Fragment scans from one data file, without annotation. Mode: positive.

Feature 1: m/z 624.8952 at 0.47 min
strong (>30%): 442.0670 486.2977 503.3097 547.3370 564.3577 584.6694 591.3623

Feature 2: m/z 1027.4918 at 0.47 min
strong (>30%): 441.2719 485.2983 502.3206 529.3212 573.3487 590.3725 594.3387 634.4003 654.4097 723.4481 767.4760 1004.6317 1006.6517

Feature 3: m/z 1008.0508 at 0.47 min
strong (>30%): 415.2569 441.2692 485.2941 634.4056 678.4286 683.1561 854.5324 898.5591 899.5460 943.5852
medium (5-30%): 459.2884 477.7973 520.3343 711.1473 767.4658 781.8397

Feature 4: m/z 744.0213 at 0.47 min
strong (>30%): 410.8651 415.2559 441.2721 503.3107 520.3292 547.3395 696.4380 740.4694

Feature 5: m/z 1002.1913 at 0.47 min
strong (>30%): 414.2686 415.2523 441.2713 458.2970 459.2827 485.2961 533.7623 547.3420 552.5465 573.3513 617.3751 619.3807 679.4158 699.4297 722.4529 723.4529 810.5074 899.5461 928.5724 942.5856 960.5794 971.4583

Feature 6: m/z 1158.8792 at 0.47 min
strong (>30%): 441.2734 458.2984 485.2964 503.3140 529.3251 573.3551 591.1779 626.4898 661.4017 705.4291 748.1584 749.4471 766.4808 1074.6678

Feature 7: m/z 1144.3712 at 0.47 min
strong (>30%): 403.0336 414.2674 415.2544 441.2695 443.6187 461.4699 485.2982 502.3235 529.3245 541.8118 546.3488 547.3371 613.8889 634.4049 766.4771 855.5188 881.5392 919.2397 939.0073 987.5954 1119.6644 1137.7013

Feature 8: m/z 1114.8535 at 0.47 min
strong (>30%): 414.2710 415.2573 441.2696 458.2928 485.2957 502.3217 529.3257 573.3508 615.3692 617.3768 640.4172 680.4275 696.4355 723.4537 767.4771 810.5073 898.5673 899.5578 987.6010 1030.6272 1031.6382 1048.6450

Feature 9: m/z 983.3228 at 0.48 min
strong (>30%): 415.2560 441.2700 459.2840 485.2969 503.3112 529.3211 546.3482 547.3392 573.3517 591.3608 617.3779 722.4650 811.5114 872.5445 898.5538 943.5808 960.5892
medium (5-30%): 442.2752 635.3905 661.3984 855.5234 916.5809

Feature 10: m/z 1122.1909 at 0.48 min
strong (>30%): 414.2710 415.2567 441.2713 458.2931 485.3001 529.3232 546.3472 573.3478 635.3932 661.4087 723.4461 767.4604 854.5278 916.5562 942.5863 1074.6633 1075.6630 1092.6816 1118.6940 1119.6885
medium (5-30%): 617.3826 989.6024

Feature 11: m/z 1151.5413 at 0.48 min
strong (>30%): 441.2693 442.1576 490.8740 551.3177 634.4061 679.4225 694.9882 714.5866 944.8527 987.6197 1030.6346 1085.2705 1119.6918 1151.5564

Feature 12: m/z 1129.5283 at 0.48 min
strong (>30%): 414.2707 441.2705 485.2957 486.3064 502.3202 529.3244 547.3382 548.3618 573.3481 591.3766 634.4027 723.4479 811.4954 855.5414 899.5547 942.5922 943.5844 960.5884 988.6303 1042.5714 1048.6434 1085.7227

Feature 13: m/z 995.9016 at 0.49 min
strong (>30%): 415.2568 441.2719 485.2997 502.3262 529.3239 617.3809 942.5945 987.6086
medium (5-30%): 414.2708 421.2472 459.2837 531.0776 539.5875 547.3430 635.4003 872.5548

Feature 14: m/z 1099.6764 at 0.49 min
strong (>30%): 441.2681 485.3008 503.3134 529.3245 546.3564 573.3561 591.3667 606.3671 678.4265 791.1703 810.5059 828.5320 854.5361 922.8919 942.6019 943.5839 960.5945 986.6127 1074.6696 1075.6554 1076.6743 1092.6715

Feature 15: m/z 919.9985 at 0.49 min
strong (>30%): 415.2537 441.2701 459.2821 485.3007 502.3239 503.3105 547.3364 564.3622 573.3533 591.3668 635.3939 650.3946 723.4478 766.4879 810.5029 828.5246 855.5327 916.5740 917.5764
medium (5-30%): 679.4096 898.5701 899.5645

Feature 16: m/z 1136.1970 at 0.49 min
strong (>30%): 573.3519 590.3719 617.3751 652.4174 680.4169 705.4271 722.4579 779.0165 854.5433 942.5810 942.9951 1075.6593

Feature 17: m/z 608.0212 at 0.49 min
strong (>30%): 415.2564 459.2832 503.3093 591.3650
medium (5-30%): 441.2682 476.3050 541.9694 547.3366 548.3465

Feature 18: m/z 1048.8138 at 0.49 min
strong (>30%): 414.2703 415.2535 441.2696 459.2863 485.2976 503.3134 529.3255 590.3766 617.3769 635.3895 661.4029 766.4798 828.5206 854.5345 916.5778 943.5780 960.5941 986.6209 987.5997 1004.6086 1030.6488 1031.6367

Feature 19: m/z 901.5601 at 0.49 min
strong (>30%): 415.2545 441.2711 458.2950 459.2832 485.2970 529.3231 564.3608 591.3625 617.3774 634.4025 635.3948 661.4062 722.4586 723.4399 740.4758 811.5038 854.5352 872.5425 899.5499
medium (5-30%): 414.2707 608.3799 855.5197

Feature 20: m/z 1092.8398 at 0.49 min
strong (>30%): 441.2701 458.3006 485.2983 529.3243 573.3483 740.4607 811.5106 898.5653 960.5969 986.6166 1004.6226 1030.6422 1084.6805
medium (5-30%): 459.2853 503.3132 652.4159 696.4468 705.4384 803.5037 899.5449 943.5915 1048.6487

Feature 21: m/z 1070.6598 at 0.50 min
strong (>30%): 441.2706 485.2987 502.3253 547.3352 573.3496 723.4391 811.4911 854.5347 855.5223 898.5566 942.5969 1048.6517
medium (5-30%): 414.2692 415.2568 635.3834 722.4520 782.4914 943.5965 951.5936 986.6049 987.6089 1030.6337

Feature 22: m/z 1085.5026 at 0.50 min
strong (>30%): 414.2722 441.2716 458.2980 485.2954 502.3270 503.3129 529.3262 538.1459 547.3236 573.3500 590.3752 617.3762 619.3885 634.4045 635.3878 749.4642 855.5241 898.5599 899.5578 1031.6318 1074.6835 1077.6776

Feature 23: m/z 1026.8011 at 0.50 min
strong (>30%): 415.2556 441.2688 458.3002 459.2831 485.2981 529.3236 573.3553 590.3792 608.3849 617.3753 661.4011 678.4352 722.4608 738.4598 854.5243 855.5278 898.5638 899.5472 916.5684 942.5857 943.5934 960.5986

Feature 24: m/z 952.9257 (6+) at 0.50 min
strong (>30%): 397.2455 960.5954 1048.6411 1136.6945 1580.2378 2223.1602
medium (5-30%): 415.2549 441.2782 459.2870 589.1233 634.3983 679.4146

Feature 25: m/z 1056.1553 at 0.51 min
strong (>30%): 415.2579 441.2697 485.2958 529.3234 661.4143 705.4316 766.4819 872.5486 898.5680 987.6069 1004.6155 1030.6438 1048.6428
medium (5-30%): 678.4315 763.3163 782.4770 811.4974 828.5204 916.5680 1031.6298

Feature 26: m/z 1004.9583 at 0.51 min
strong (>30%): 415.2500 441.2712 485.2990 529.3240 573.3585 617.3779 661.4012 678.4254 784.4890 796.0101 810.5104 854.5452 898.5522
medium (5-30%): 437.4862 443.2865 464.9571 602.6055 617.2791 704.4640

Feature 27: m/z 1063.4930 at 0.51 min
strong (>30%): 414.2704 441.2724 473.8625 485.2946 529.3290 547.3321 635.3936 679.4100 696.4309 705.4421 723.4425 738.4452 828.5329 854.5375 898.5419 942.5759 943.5889 960.5936 986.6031 1007.2774 1031.1600

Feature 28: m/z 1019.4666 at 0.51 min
strong (>30%): 441.2710 459.2861 485.2979 529.3239 573.3454 591.3667 661.4012 678.4313 705.4190 723.4447 749.4644 810.5168 837.5109 872.5368 898.5621 942.5834 943.5807 987.6027
medium (5-30%): 696.4349 766.4781 767.4545

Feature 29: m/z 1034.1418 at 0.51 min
strong (>30%): 414.2704 415.2530 441.2726 458.3012 459.2846 485.2961 502.3236 529.3237 591.3674 617.3863 634.4063 679.4158 810.5189 811.5160 899.5630 943.5746 986.6089 1004.6110 1030.6321
medium (5-30%): 723.4470 837.5126 857.4518

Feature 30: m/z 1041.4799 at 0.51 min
strong (>30%): 441.2729 485.2959 503.3139 529.3223 546.3455 590.3745 617.3691 634.4062 740.4720 752.2142 854.5431 898.5587 960.6024 1030.6215
medium (5-30%): 415.2553 696.4342 723.4472

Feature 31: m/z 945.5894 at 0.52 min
strong (>30%): 414.2743 415.2558 441.2705 485.2981 503.3091 591.3657 634.4036 664.8969 679.4171 696.4393 723.4420 811.4966 870.5370 942.5792

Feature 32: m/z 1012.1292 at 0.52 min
strong (>30%): 415.2584 441.2718 442.2791 485.2969 489.4966 547.3365 573.3536 631.7515 634.4034 966.7930

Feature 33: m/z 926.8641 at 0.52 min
strong (>30%): 441.2678 506.7187 507.7147 532.3505 542.5325 546.3536 652.4199 657.4076 810.5116 916.5872

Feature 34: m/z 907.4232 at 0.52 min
strong (>30%): 415.2570 441.2709 485.2949 528.2822 529.3232 578.8467 657.7947 767.4700 809.9603

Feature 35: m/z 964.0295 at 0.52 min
strong (>30%): 441.2728 498.2719 654.6810 696.3145 696.4376 942.5797

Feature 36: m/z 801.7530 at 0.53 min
strong (>30%): 441.2737 515.8279 573.3559 591.3687 723.4280

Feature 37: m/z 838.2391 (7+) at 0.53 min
strong (>30%): 415.2544 459.2782 1130.1045 1541.9430 1554.8793 2085.1123 2893.1243

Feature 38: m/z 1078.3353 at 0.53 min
strong (>30%): 414.2740 441.2750 503.3118 705.4316 723.4429 740.4807 757.6850 810.5142 872.5471 945.6047 1075.6549

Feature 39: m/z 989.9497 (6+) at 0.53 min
strong (>30%): 459.2816 483.2839 485.2958 503.3071 546.3461 652.3967 694.6239 697.9904 855.5335 987.5934 1048.6423 1268.7791 1400.8895 1665.0250 2768.7861 3733.0620

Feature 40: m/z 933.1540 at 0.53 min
strong (>30%): 441.2698 485.3011 537.8043 543.6650 672.0324 784.4933 898.1522 916.5477

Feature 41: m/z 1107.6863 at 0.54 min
strong (>30%): 405.1267 580.5764

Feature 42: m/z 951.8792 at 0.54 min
strong (>30%): 424.8851 459.2838 678.4161 814.5748

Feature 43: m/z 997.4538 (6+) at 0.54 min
strong (>30%): 410.9938 475.5236 535.8018 1078.8745 3040.4280 4578.7661

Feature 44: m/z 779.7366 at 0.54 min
strong (>30%): 412.5381 502.3974 767.9742

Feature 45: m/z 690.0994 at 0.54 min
strong (>30%): 656.6416

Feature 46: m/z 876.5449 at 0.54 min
strong (>30%): 415.2498 541.6033 855.5234

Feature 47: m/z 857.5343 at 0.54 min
strong (>30%): 409.6630 452.5544 678.4320

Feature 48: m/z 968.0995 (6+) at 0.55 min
strong (>30%): 411.3788 427.5198 441.2697 726.3140

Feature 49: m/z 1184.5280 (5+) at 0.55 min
strong (>30%): 512.7999 588.3109 595.3622 770.2233 945.1024 1180.7421

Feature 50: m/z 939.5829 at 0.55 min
strong (>30%): 485.7083 600.6127

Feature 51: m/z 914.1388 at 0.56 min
strong (>30%): 410.2315 419.3365 445.4472 475.7747

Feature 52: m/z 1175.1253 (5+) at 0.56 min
strong (>30%): 1578.6656 1668.4143 1706.3684 1743.6963 1835.2992 2128.2922 2308.8015 2826.5986 3076.3762 3125.5132 3341.0681 3459.5845 3490.6221 3831.2617 3912.9099 4170.9438 4466.4771 4641.6128 4865.9365 4973.5562 5096.6831 5392.0293

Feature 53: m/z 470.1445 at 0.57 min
strong (>30%): 60.1812 63.1159 77.4032 79.7519 129.1998 207.3222 333.8955

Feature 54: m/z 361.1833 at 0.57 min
strong (>30%): 214.0067 361.1830
medium (5-30%): 175.1185
weak (<5%): 55.9659 169.9857 217.1266 322.9473 325.1615 343.1722

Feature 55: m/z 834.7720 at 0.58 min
strong (>30%): 834.4719 1258.8815 2062.5474 2179.5833 5876.6489

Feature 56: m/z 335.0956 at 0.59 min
strong (>30%): 80.9480 82.9450 335.0956
medium (5-30%): 90.9770 120.0034 169.9857 198.9743 208.8909 216.9234 266.9992
weak (<5%): 140.0682

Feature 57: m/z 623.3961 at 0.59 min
strong (>30%): 565.0557

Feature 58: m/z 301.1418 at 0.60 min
strong (>30%): 186.9123 301.1408
medium (5-30%): 96.9217 140.0679 164.9305 169.9861 176.0414 176.0662 254.8993
weak (<5%): 95.1243 154.0584 165.0334 175.0345 184.0946 198.9747 204.9221 242.1255 243.0049 260.0274

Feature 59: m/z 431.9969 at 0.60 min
strong (>30%): 374.0371
medium (5-30%): 90.9767 158.9641 159.9674 160.0345 169.9858 226.9517 227.9548

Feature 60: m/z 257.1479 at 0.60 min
strong (>30%): 140.0684
medium (5-30%): 80.9479 104.1071 120.0035 121.0069 199.9904 257.1474

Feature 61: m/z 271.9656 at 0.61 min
strong (>30%): 214.0064
medium (5-30%): 135.0028 135.9772 136.0063 271.9648

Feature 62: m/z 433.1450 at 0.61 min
strong (>30%): 90.9768 158.9641 226.9521 228.9563 280.0918 374.0395 375.0398
medium (5-30%): 104.1074 159.9681 160.9684 168.9648 221.0192 228.0380 229.0412 229.9811 260.8440 296.0241 297.0284 297.9686 328.8532 386.8102

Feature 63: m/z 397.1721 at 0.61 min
strong (>30%): 124.9228 135.0032 260.8447
medium (5-30%): 65.0730 67.9417 88.8648 134.0189 176.0406 176.0658 192.9992 202.8856 244.8700 270.8740 280.0936 285.1199 295.0140 328.8515
weak (<5%): 57.0329

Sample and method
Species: Homo sapiens
Acquired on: Thermo Q Exactive Orbitrap
Material: prostate cancer cells
Strain: 22Rv1
Extract: butanol-methanol 1:1
Genotype: THEM6 knockout 2 (CRISPR)
Sample: condition: 22rv1_T6_KO2; chromatography: Reversed phase; Acquity CSH C18 (100 x 2.1mm, 1.7um)
Data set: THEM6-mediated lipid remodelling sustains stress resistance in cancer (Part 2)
